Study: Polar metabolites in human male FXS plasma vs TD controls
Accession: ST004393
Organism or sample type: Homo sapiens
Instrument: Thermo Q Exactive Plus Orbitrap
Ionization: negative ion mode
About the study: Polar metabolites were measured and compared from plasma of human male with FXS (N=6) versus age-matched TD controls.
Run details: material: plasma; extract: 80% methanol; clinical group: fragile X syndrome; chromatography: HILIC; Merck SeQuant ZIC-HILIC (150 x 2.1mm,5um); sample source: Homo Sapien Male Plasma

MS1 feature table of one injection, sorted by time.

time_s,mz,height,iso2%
799,131.035,6.1e5,-
801,94.976,1.3e5,-
804,94.992,4.8e5,-
804,158.126,7.7e4,-
804,136.039,7.5e4,-
807,103.002,6.8e4,-
809,113.935,1.1e5,-
811,114.932,6.7e5,-
811,149.046,4.2e5,-
811,94.003,2.8e5,-
811,138.066,2.3e5,-
811,138.030,1.7e5,-
811,160.062,1.6e5,-
811,185.083,1.5e5,-
811,111.055,1.4e5,-
811,76.003,1.3e5,-
811,200.094,1.3e5,-
811,151.062,1.3e5,-
811,161.082,1.3e5,-
811,211.073,1.2e5,-
811,97.003,1.2e5,-
811,137.046,1.1e5,-
811,84.019,1.1e5,-
811,94.040,9.1e4,-
811,218.068,8.9e4,-
811,79.029,8.8e4,-
811,117.045,7.7e4,-
811,180.077,7.5e4,-
811,168.041,7.5e4,-
811,167.979,7.4e4,-
811,207.088,7.4e4,-
811,201.089,7.4e4,-
811,126.019,7.3e4,-
811,72.992,7.1e4,-
811,220.084,6.8e4,-
812,163.062,7.8e5,-
812,157.051,7.4e5,-
812,133.051,7.3e5,-
812,120.056,6.8e5,-
812,90.008,6.5e5,-
